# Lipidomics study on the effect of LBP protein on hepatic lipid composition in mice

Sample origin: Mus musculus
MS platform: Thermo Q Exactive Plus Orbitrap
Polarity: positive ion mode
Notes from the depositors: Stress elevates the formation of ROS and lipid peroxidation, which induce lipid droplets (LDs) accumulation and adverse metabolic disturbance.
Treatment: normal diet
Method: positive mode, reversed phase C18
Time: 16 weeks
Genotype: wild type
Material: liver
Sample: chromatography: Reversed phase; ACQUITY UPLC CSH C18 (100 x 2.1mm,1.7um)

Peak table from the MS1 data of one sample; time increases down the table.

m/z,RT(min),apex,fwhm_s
659.2518,2.07,2.4e5,12
638.2749,2.07,2.2e5,11
280.2363,2.07,2.0e5,456
307.1915,2.07,1.9e5,19
265.1809,2.07,1.9e5,440
297.2072,2.07,1.7e5,16
665.3217,2.07,1.7e5,13
540.3065,2.07,1.7e5,12
345.2649,2.07,1.6e5,39
663.2459,2.07,1.6e5,11
278.2208,2.07,1.4e5,456
759.2265,2.07,1.3e5,8
268.1998,2.07,1.3e5,23
307.2280,2.07,9.9e4,38
1029.6324,2.09,1.2e6,9
426.3592,2.09,6.0e5,12
1055.6486,2.09,4.1e5,9
599.4419,2.09,3.9e5,11
648.2832,2.09,3.0e5,12
356.3536,2.09,2.9e5,16
616.2919,2.09,2.7e5,12
512.4175,2.09,2.3e5,16
595.2598,2.09,2.3e5,12
556.4441,2.09,2.2e5,16
468.3919,2.09,1.9e5,19
459.2495,2.09,1.9e5,13
564.3169,2.09,1.7e5,9
302.3065,2.09,1.7e5,15
907.2635,2.09,1.7e5,27
526.3078,2.09,1.6e5,8
241.1444,2.09,1.6e5,47
849.7768,2.09,1.4e5,69
600.4708,2.09,1.4e5,17
658.5143,2.09,1.4e5,17
316.2493,2.09,1.1e5,54
533.7905,2.09,1.1e5,9
775.4277,2.09,1.0e5,11
202.1083,2.09,1.0e5,19
214.1448,2.09,8.1e4,112
1017.6927,2.11,8.6e5,9
594.3796,2.11,6.5e5,15
555.3909,2.11,4.4e5,15
580.3629,2.11,3.7e5,24
278.2488,2.11,2.3e5,17
293.2961,2.11,2.0e5,11
778.9983,2.11,1.9e5,12
981.2827,2.11,1.8e5,16
228.2331,2.11,1.7e5,20
604.2600,2.11,1.4e5,11
518.2665,2.11,1.4e5,19
383.3182,2.11,1.3e5,19
504.3436,2.11,1.1e5,31
225.1495,2.11,1.1e5,44
253.1444,2.11,1.1e5,19
252.2329,2.11,1.1e5,12
360.2758,2.11,9.3e4,43
971.6107,2.13,4.6e5,7
949.6298,2.13,3.7e5,7
596.2671,2.13,2.9e5,13
1065.6894,2.13,2.4e5,12
600.5228,2.13,2.2e5,71
526.4334,2.13,2.2e5,41
482.4073,2.13,2.2e5,41
301.5508,2.13,1.8e5,8
314.2785,2.13,1.8e5,20
438.3811,2.13,1.7e5,17
873.7775,2.13,1.5e5,51
312.2262,2.13,1.2e5,20
612.3275,2.15,3.4e5,18
606.3112,2.15,2.9e5,13
492.2513,2.15,2.8e5,9
993.5929,2.15,2.3e5,5
758.5727,2.15,1.9e5,8
528.3244,2.15,1.9e5,11
860.4430,2.15,1.9e5,13
514.2328,2.15,1.1e5,9
616.3619,2.15,1.1e5,9
358.2599,2.15,1.0e5,45
436.2839,2.18,3.5e5,9
620.3955,2.18,1.8e5,9
975.6448,2.18,1.6e5,8
371.2807,2.18,1.5e5,70
424.3647,2.18,1.2e5,21
581.4068,2.18,1.1e5,7
242.2852,2.20,6.7e5,9
538.2470,2.20,2.1e5,11
997.6269,2.20,1.6e5,9
326.3064,2.20,1.3e5,21
343.1553,2.20,8.7e4,340
498.2584,2.22,4.7e5,11
336.3271,2.22,3.3e5,15
415.3909,2.22,2.3e5,9
399.3962,2.22,1.5e5,11
560.2301,2.22,1.4e5,11
566.2463,2.22,1.1e5,7
323.2230,2.22,9.3e4,26
210.1347,2.22,8.0e4,53
387.1818,2.22,7.8e4,40
546.4389,2.22,7.3e4,45
376.3202,2.24,4.8e5,11
390.2777,2.24,3.2e5,11
392.3149,2.24,3.2e5,12
392.2936,2.24,2.1e5,8
408.2889,2.24,1.4e5,9
348.2885,2.24,1.2e5,9
262.1798,2.24,9.9e4,11
308.2959,2.24,9.9e4,12
682.3673,2.24,9.5e4,8
269.1393,2.24,9.3e4,59
300.2181,2.24,7.4e4,340
352.3223,2.27,1.1e6,12
645.3023,2.27,3.4e5,13
898.7376,2.27,2.0e5,23
923.7473,2.27,1.2e5,9
540.3683,2.27,1.0e5,8
883.7706,2.27,8.1e4,34
869.7037,2.27,8.1e4,21
502.2929,2.29,1.3e6,12
623.3202,2.29,9.9e5,12
548.3735,2.29,9.4e5,15
524.2750,2.29,3.8e5,11
570.3558,2.29,2.2e5,12
646.3955,2.29,2.0e5,12
397.3805,2.29,1.7e5,12
639.2885,2.29,1.6e5,11
342.3108,2.29,1.5e5,20
396.3601,2.29,1.5e5,9
592.2631,2.29,1.1e5,11
618.3643,2.29,1.0e5,11
301.2174,2.29,9.8e4,8
462.2991,2.29,8.9e4,11
301.5464,2.29,8.1e4,8
374.3044,2.31,8.3e5,11
254.2489,2.31,3.7e5,19
586.2456,2.31,1.6e5,12
654.3352,2.31,1.4e5,9
411.3711,2.31,1.3e5,11
564.2636,2.31,1.3e5,11
453.4436,2.31,1.1e5,8
707.2730,2.31,9.4e4,12
439.4278,2.31,8.3e4,11
654.4380,2.33,1.1e5,9
526.3165,2.36,5.5e5,18
666.4377,2.36,4.4e5,12
529.3596,2.36,8.2e4,7
532.3398,2.40,2.3e5,15
482.3631,2.42,8.9e5,11
695.3965,2.42,1.3e5,11
636.4273,2.42,1.2e5,15
760.5877,2.45,1.4e5,18
506.3271,2.47,1.3e5,16
877.7317,2.47,1.1e5,20
907.7763,2.47,8.2e4,39
438.3002,2.49,1.6e5,11
508.3791,2.51,6.7e5,13
536.3741,2.54,1.4e5,14
559.5227,2.54,1.1e5,14
468.3112,2.56,3.1e5,11
364.2175,2.56,2.7e5,17
263.2383,2.61,7.7e5,21
302.2468,2.61,1.6e5,15
534.4546,2.61,7.7e4,8
650.4432,2.63,1.4e6,14
245.2277,2.63,1.8e5,24
672.4254,2.66,1.1e5,22
358.3695,2.75,5.5e5,13
332.9495,2.75,1.3e5,49
300.2910,2.77,2.8e5,11
475.3894,2.80,1.6e5,12
435.3967,2.80,1.4e5,11
638.4067,2.80,8.9e4,10
428.3755,2.84,1.8e5,12
584.4762,2.84,8.8e4,26
833.2454,2.84,7.8e4,328
676.4585,2.87,1.4e5,21
1069.7218,2.89,4.9e5,7
321.3276,2.89,3.8e5,11
630.3098,2.89,2.0e5,12
644.3235,2.89,1.6e5,12
506.3625,2.89,1.3e5,14
687.2846,2.89,1.2e5,8
646.2817,2.89,1.1e5,12
524.1552,2.89,1.1e5,9
691.2785,2.89,1.1e5,9
623.2929,2.89,9.9e4,11
393.2984,2.89,8.4e4,9
614.3441,2.91,9.2e5,12
608.3266,2.91,7.3e5,12
411.3963,2.91,2.6e5,9
676.3147,2.91,2.6e5,11
744.3006,2.91,2.5e5,8
682.3311,2.91,1.9e5,14
604.3152,2.91,1.5e5,14
286.2301,2.91,1.4e5,11
592.3491,2.91,1.2e5,11
398.3757,2.91,1.1e5,12
666.3063,2.91,1.1e5,12
608.3942,2.91,1.0e5,30
554.3383,2.91,1.0e5,7
230.1762,2.91,9.1e4,75
750.3183,2.91,8.2e4,10
622.4114,2.93,2.1e5,19
543.3467,2.93,1.8e5,9
1047.7402,2.93,1.7e5,7
624.2989,2.93,1.5e5,12
301.5460,2.93,1.2e5,14
433.3785,2.93,9.6e4,7
660.2881,2.93,8.5e4,5
626.5391,2.93,8.1e4,338
760.2690,2.93,7.5e4,5
269.2273,2.95,1.4e6,11
336.3272,2.95,5.8e5,11
554.8718,2.95,9.8e4,15
540.4493,2.95,9.4e4,36
755.5346,2.95,8.2e4,14
354.3379,2.98,1.2e6,14
376.3200,2.98,9.4e5,12
399.3960,2.98,4.9e5,11
511.5216,2.98,3.2e5,5
297.2911,2.98,1.9e5,11
572.3704,2.98,1.8e5,11
381.2436,2.98,1.2e5,7
733.5214,2.98,1.1e5,11
435.1836,2.98,9.6e4,8
441.4432,2.98,9.2e4,7
287.2389,2.98,9.0e4,9
344.2293,2.98,8.5e4,29
298.3480,2.98,7.8e4,8
260.2383,3.00,2.5e5,8
554.1781,3.00,2.0e5,12
392.2933,3.00,1.8e5,14
371.1027,3.00,9.0e4,19
503.1716,3.00,8.9e4,5
782.5733,3.00,8.2e4,10
711.5085,3.02,1.7e5,12
537.5378,3.07,2.3e5,7
689.4956,3.07,2.3e5,9
464.3158,3.07,2.1e5,11
667.4824,3.07,2.1e5,12
520.2831,3.07,1.3e5,11
583.4470,3.07,8.0e4,5
376.2713,3.07,7.8e4,103
662.2665,3.07,7.4e4,9
566.2788,3.09,2.7e5,11
594.2788,3.09,1.7e5,12
963.6458,3.09,1.6e5,10
724.2371,3.09,7.8e4,8
526.2906,3.11,8.6e5,12
588.2614,3.11,3.2e5,12
434.2211,3.11,1.6e5,19
656.2489,3.11,1.2e5,12
585.2741,3.11,9.4e4,8
624.2587,3.11,9.2e4,10
366.2331,3.13,8.4e5,20
542.2643,3.13,9.7e4,10
236.1687,3.13,8.1e4,57
312.9442,3.13,7.5e4,174
690.4735,3.13,7.4e4,11
265.2538,3.16,8.4e5,18
304.2623,3.16,6.5e5,15
407.2600,3.16,3.7e5,19
247.2432,3.16,2.3e5,19
623.4566,3.16,2.0e5,14
441.2554,3.16,1.9e5,20
382.2054,3.16,1.8e5,22
426.2913,3.16,1.7e5,19
645.4693,3.16,1.6e5,14
647.5072,3.16,1.6e5,11
502.2088,3.16,8.6e4,19
226.2176,3.16,8.0e4,22
508.3424,3.18,4.1e5,11
390.1999,3.18,8.9e4,19
758.5733,3.20,1.9e5,27
760.5875,3.20,1.8e5,10
455.3080,3.20,7.8e4,18
580.3640,3.20,7.6e4,6
282.2949,3.23,1.3e5,19
296.9722,3.23,1.3e5,145
601.4431,3.25,1.8e5,11
678.4739,3.25,9.2e4,16
255.9453,3.29,1.2e5,124
579.4293,3.29,1.2e5,12
228.1970,3.32,1.4e6,11
284.2957,3.32,1.4e6,11
431.3863,3.32,1.2e6,11
424.2843,3.32,3.4e5,11
226.1813,3.32,2.0e5,11
227.2129,3.32,1.7e5,12
270.2439,3.32,1.5e5,16
266.1742,3.32,1.4e5,11
430.3668,3.32,1.1e5,8
350.2555,3.32,1.1e5,53
445.3767,3.32,7.7e4,8
250.1789,3.34,3.9e5,11
209.1547,3.34,1.2e5,70
557.4157,3.34,1.1e5,9
316.0031,3.34,1.1e5,178
210.1863,3.34,8.8e4,9
694.4690,3.36,1.2e5,14
211.1703,3.36,1.0e5,14
535.4028,3.38,9.0e4,12
223.9895,3.38,7.7e4,227
344.2632,3.43,2.4e5,15
298.3117,3.43,2.3e5,12
510.3946,3.45,2.4e5,11
538.3896,3.50,6.4e5,12
664.4600,3.50,9.1e4,27
491.3775,3.50,8.8e4,17
466.3319,3.57,9.6e4,11
431.3865,3.64,8.2e5,11
228.1971,3.64,8.1e5,12
408.3104,3.64,5.6e5,11
250.1791,3.64,3.1e5,12
244.1920,3.64,2.6e5,12
424.2844,3.64,2.4e5,11
430.3667,3.64,2.1e5,11
445.3767,3.66,1.3e5,10
298.3118,3.77,4.6e5,11
678.4746,3.80,3.5e5,15
491.4599,3.84,9.9e4,11
788.6140,3.84,8.5e4,11
531.4520,3.87,8.4e4,10
744.5875,3.89,1.0e5,10
362.8669,3.94,7.9e4,282
700.5608,3.99,8.7e4,11
835.5906,4.06,7.7e4,11
656.5327,4.08,9.5e4,6
813.5784,4.13,1.0e5,11
467.4596,4.15,2.0e5,11
791.5647,4.19,1.2e5,14
769.5512,4.22,1.7e5,12
552.4051,4.24,1.1e6,11
574.3867,4.24,1.0e5,10
439.4279,4.26,2.5e5,11
748.5415,4.26,9.4e4,12
747.5377,4.31,2.8e5,11
578.4208,4.31,9.4e4,12
461.4099,4.31,9.2e4,11
568.4810,4.33,8.6e4,10
725.5249,4.36,3.2e5,11
628.1985,4.38,2.9e5,11
409.2753,4.40,7.7e4,10
703.5116,4.43,3.4e5,13
681.4985,4.50,4.2e5,10
288.2696,4.50,8.4e4,8
510.3582,4.52,1.6e5,11
659.4854,4.54,3.9e5,12
332.2937,4.54,1.5e5,10
619.6174,4.54,1.4e5,8
546.4391,4.54,8.6e4,24
394.2647,4.57,1.0e5,11
339.9053,4.59,8.1e4,137
350.8939,4.61,2.1e5,170
637.4721,4.64,3.7e5,12
282.9062,4.64,1.0e5,209
323.9331,4.66,1.7e5,144
342.9639,4.66,8.2e4,190
615.4588,4.70,3.3e5,11
758.5737,4.73,3.2e5,7
760.5884,4.73,2.7e5,6
418.8817,4.73,1.4e5,179
558.4397,4.80,2.8e5,11
1168.8580,4.80,7.8e4,8
593.4455,4.82,2.7e5,11
220.9356,4.84,3.2e5,326
413.2681,4.89,5.6e5,11
436.3441,4.89,2.4e5,11
571.4318,4.89,2.4e5,11
336.3274,4.89,2.0e5,11
294.8797,4.89,8.5e4,293
478.3913,4.89,7.4e4,11
391.2860,4.91,6.6e5,15
429.2422,4.91,8.5e4,12
312.3273,4.96,1.4e6,10
549.4186,4.96,1.8e5,12
533.3849,5.00,7.7e4,19
1036.7770,5.02,9.0e4,8
527.4054,5.04,1.6e5,11
326.3431,5.07,3.0e5,11
372.2947,5.09,3.2e5,16
505.3927,5.11,1.8e5,11
992.7507,5.16,8.8e4,10
407.3875,5.18,3.2e5,10
948.7234,5.21,1.4e5,10
483.3786,5.21,1.3e5,7
755.5644,5.27,1.9e5,8
498.2908,5.27,1.4e5,10
480.2802,5.27,1.3e5,10
461.3661,5.27,7.6e4,12
904.6977,5.30,2.0e5,8
860.6712,5.37,2.9e5,10
496.3777,5.39,7.4e4,7
247.1702,5.41,7.5e4,293
473.3200,5.44,1.1e5,8
560.4203,5.44,7.6e4,32
816.6445,5.46,2.9e5,8
574.4390,5.46,7.9e4,11
326.3430,5.48,7.4e5,8
491.4594,5.53,2.1e5,8
531.4519,5.53,1.8e5,10
